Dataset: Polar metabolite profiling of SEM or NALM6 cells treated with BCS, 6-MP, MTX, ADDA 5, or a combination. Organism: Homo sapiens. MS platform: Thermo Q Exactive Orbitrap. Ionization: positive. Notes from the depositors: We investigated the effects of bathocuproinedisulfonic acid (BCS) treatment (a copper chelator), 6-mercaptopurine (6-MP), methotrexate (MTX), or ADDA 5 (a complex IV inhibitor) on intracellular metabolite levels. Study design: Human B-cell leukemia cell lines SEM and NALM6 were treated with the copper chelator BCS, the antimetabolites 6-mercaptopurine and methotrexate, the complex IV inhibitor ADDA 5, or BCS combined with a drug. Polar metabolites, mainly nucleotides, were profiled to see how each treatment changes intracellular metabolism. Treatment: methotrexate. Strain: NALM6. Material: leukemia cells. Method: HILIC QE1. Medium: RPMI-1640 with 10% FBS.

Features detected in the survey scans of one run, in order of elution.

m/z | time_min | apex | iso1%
101.071 | 2.14 | 5.4e5 | -
427.095 | 2.14 | 5.4e5 | -
369.351 | 2.14 | 4.6e5 | -
203.061 | 2.14 | 4.4e5 | -
517.120 | 2.14 | 4.4e5 | -
536.096 | 2.14 | 4.1e5 | -
184.169 | 2.14 | 4.0e5 | -
608.387 | 2.14 | 3.9e5 | -
167.106 | 2.14 | 3.8e5 | -
326.253 | 2.14 | 3.6e5 | -
522.319 | 2.14 | 3.5e5 | -
400.243 | 2.14 | 3.5e5 | -
225.195 | 2.14 | 3.5e5 | -
193.158 | 2.14 | 3.2e5 | -
213.148 | 2.14 | 3.0e5 | -
225.148 | 2.14 | 2.8e5 | -
112.087 | 2.14 | 2.6e5 | -
200.164 | 2.14 | 2.4e5 | -
115.075 | 2.14 | 2.4e5 | -
241.143 | 2.14 | 2.3e5 | -
147.080 | 2.14 | 2.3e5 | -
123.117 | 2.14 | 2.2e5 | -
193.122 | 2.14 | 2.0e5 | -
135.080 | 2.14 | 1.9e5 | -
522.251 | 2.14 | 1.9e5 | -
228.231 | 2.14 | 1.8e5 | -
197.153 | 2.14 | 1.8e5 | -
192.138 | 2.17 | 9.1e5 | -
242.174 | 2.17 | 8.1e5 | -
520.332 | 2.17 | 7.3e5 | -
312.114 | 2.17 | 6.9e5 | -
236.047 | 2.17 | 6.8e5 | -
281.139 | 2.17 | 6.1e5 | -
139.074 | 2.17 | 5.4e5 | -
515.068 | 2.17 | 5.1e5 | -
247.088 | 2.17 | 4.8e5 | -
564.358 | 2.17 | 4.7e5 | -
163.132 | 2.17 | 4.5e5 | -
721.505 | 2.17 | 4.2e5 | -
217.106 | 2.17 | 4.0e5 | -
120.102 | 2.17 | 2.0e5 | -
368.036 | 2.20 | 8.5e5 | -
529.047 | 2.20 | 5.7e5 | -
297.134 | 2.20 | 3.6e5 | -
332.330 | 2.20 | 3.0e5 | -
137.096 | 2.20 | 2.6e5 | -
211.132 | 2.20 | 2.4e5 | -
288.289 | 2.20 | 2.2e5 | -
413.021 | 2.20 | 2.1e5 | -
301.089 | 2.20 | 1.2e5 | -
219.056 | 2.22 | 8.2e5 | -
327.200 | 2.22 | 7.1e5 | -
302.195 | 2.22 | 6.6e5 | -
258.169 | 2.22 | 6.4e5 | -
419.119 | 2.22 | 5.9e5 | -
506.085 | 2.22 | 5.9e5 | -
224.028 | 2.22 | 5.8e5 | -
522.080 | 2.22 | 5.8e5 | -
216.159 | 2.22 | 5.5e5 | -
364.059 | 2.22 | 5.1e5 | -
310.110 | 2.22 | 5.1e5 | -
252.097 | 2.22 | 5.1e5 | -
243.206 | 2.22 | 4.8e5 | -
435.150 | 2.22 | 4.8e5 | -
180.101 | 2.22 | 4.7e5 | -
358.064 | 2.22 | 4.4e5 | -
209.091 | 2.22 | 3.7e5 | -
294.107 | 2.22 | 3.1e5 | -
183.101 | 2.22 | 3.1e5 | -
287.232 | 2.22 | 3.0e5 | -
346.156 | 2.22 | 2.9e5 | -
331.139 | 2.22 | 2.3e5 | -
172.133 | 2.22 | 2.3e5 | -
280.092 | 2.25 | 7.9e5 | -
437.075 | 2.25 | 4.1e5 | -
261.134 | 2.25 | 4.1e5 | -
249.134 | 2.25 | 3.7e5 | -
421.134 | 2.25 | 3.0e5 | -
159.065 | 2.25 | 2.9e5 | -
116.070 | 2.25 | 1.9e5 | -
124.093 | 2.28 | 8.7e5 | -
112.050 | 2.28 | 7.3e5 | -
72.068 | 2.30 | 4.1e5 | -
178.108 | 2.30 | 2.9e5 | -
255.060 | 2.33 | 8.9e5 | -
311.048 | 2.33 | 8.6e5 | -
124.094 | 2.33 | 5.7e5 | -
102.091 | 2.33 | 2.3e5 | -
290.069 | 2.33 | 1.9e5 | -
161.082 | 2.33 | 1.7e5 | -
283.029 | 2.36 | 8.7e5 | -
248.102 | 2.36 | 8.1e5 | -
147.055 | 2.36 | 5.4e5 | -
150.078 | 2.36 | 4.4e5 | -
299.003 | 2.36 | 2.6e5 | -
315.010 | 2.36 | 2.5e5 | -
253.081 | 2.36 | 2.3e5 | -
262.081 | 2.36 | 1.5e5 | -
241.045 | 2.36 | 1.4e5 | -
796.618 | 2.38 | 8.6e5 | -
404.075 | 2.38 | 8.1e5 | -
756.552 | 2.38 | 7.9e5 | -
171.112 | 2.38 | 7.4e5 | -
772.582 | 2.38 | 7.1e5 | -
780.552 | 2.38 | 6.9e5 | -
211.045 | 2.38 | 6.1e5 | -
774.598 | 2.38 | 5.9e5 | -
256.175 | 2.38 | 5.8e5 | -
84.509 | 2.38 | 5.7e5 | -
830.567 | 2.38 | 5.7e5 | -
744.552 | 2.38 | 5.7e5 | -
747.571 | 2.38 | 5.6e5 | -
174.148 | 2.38 | 3.9e5 | -
351.082 | 2.38 | 3.8e5 | -
369.074 | 2.38 | 3.7e5 | -
537.190 | 2.38 | 3.4e5 | -
261.048 | 2.38 | 3.2e5 | -
409.030 | 2.38 | 3.0e5 | -
164.081 | 2.38 | 2.9e5 | -
264.097 | 2.38 | 2.7e5 | -
232.108 | 2.38 | 2.6e5 | -
369.038 | 2.38 | 2.6e5 | -
423.150 | 2.38 | 2.3e5 | -
288.289 | 2.38 | 2.3e5 | -
136.075 | 2.38 | 2.1e5 | -
355.171 | 2.38 | 2.1e5 | -
181.034 | 2.38 | 2.1e5 | -
362.156 | 2.38 | 2.1e5 | -
363.058 | 2.38 | 2.1e5 | -
815.632 | 2.38 | 2.1e5 | -
363.079 | 2.38 | 1.7e5 | -
773.622 | 2.38 | 1.7e5 | -
383.155 | 2.38 | 1.6e5 | -
253.118 | 2.38 | 1.3e5 | -
305.061 | 2.41 | 1.4e5 | -
269.112 | 2.44 | 8.4e5 | -
196.096 | 2.44 | 6.4e5 | -
261.086 | 2.44 | 5.0e5 | -
395.053 | 2.44 | 2.9e5 | -
394.070 | 2.44 | 2.3e5 | -
221.055 | 2.44 | 2.2e5 | -
336.100 | 2.44 | 1.9e5 | -
450.096 | 2.46 | 5.7e5 | -
244.190 | 2.46 | 5.5e5 | -
196.125 | 2.46 | 4.8e5 | -
278.113 | 2.46 | 3.9e5 | -
237.098 | 2.46 | 3.8e5 | -
814.628 | 2.46 | 3.3e5 | -
208.015 | 2.46 | 2.6e5 | -
274.273 | 2.46 | 2.6e5 | -
296.123 | 2.46 | 2.3e5 | -
220.108 | 2.46 | 2.2e5 | -
242.084 | 2.46 | 2.0e5 | -
177.112 | 2.46 | 1.8e5 | -
356.036 | 2.46 | 1.5e5 | -
404.030 | 2.49 | 9.2e5 | -
295.092 | 2.49 | 6.2e5 | -
716.557 | 2.49 | 4.9e5 | -
176.081 | 2.49 | 4.5e5 | -
249.086 | 2.49 | 4.3e5 | -
393.069 | 2.49 | 3.9e5 | -
222.087 | 2.49 | 3.6e5 | -
754.534 | 2.49 | 1.9e5 | -
228.069 | 2.49 | 1.9e5 | -
156.080 | 2.49 | 1.9e5 | -
156.138 | 2.49 | 1.7e5 | -
704.522 | 2.49 | 1.7e5 | -
119.089 | 2.49 | 1.4e5 | -
212.149 | 2.52 | 3.4e5 | -
333.155 | 2.52 | 2.5e5 | -
152.070 | 2.52 | 2.0e5 | -
91.724 | 2.52 | 1.5e5 | -
117.065 | 2.52 | 1.4e5 | -
167.072 | 2.54 | 8.3e5 | -
766.572 | 2.54 | 7.5e5 | -
720.587 | 2.54 | 7.4e5 | 44
206.092 | 2.54 | 7.3e5 | -
221.091 | 2.54 | 7.2e5 | -
835.601 | 2.54 | 5.2e5 | -
310.110 | 2.54 | 4.9e5 | -
413.125 | 2.54 | 4.7e5 | -
548.060 | 2.54 | 4.7e5 | -
478.090 | 2.54 | 4.4e5 | -
247.087 | 2.54 | 4.2e5 | -
184.060 | 2.54 | 4.0e5 | -
506.256 | 2.54 | 4.0e5 | -
718.537 | 2.54 | 3.9e5 | -
680.478 | 2.54 | 3.9e5 | 45
170.117 | 2.54 | 3.7e5 | -
309.107 | 2.54 | 3.7e5 | -
221.169 | 2.54 | 3.5e5 | -
300.289 | 2.54 | 3.3e5 | -
813.681 | 2.54 | 3.2e5 | -
236.102 | 2.54 | 3.2e5 | -
226.082 | 2.54 | 2.9e5 | -
745.556 | 2.54 | 2.8e5 | -
239.138 | 2.54 | 2.7e5 | -
311.087 | 2.54 | 2.7e5 | -
271.055 | 2.54 | 2.7e5 | -
142.122 | 2.54 | 2.5e5 | -
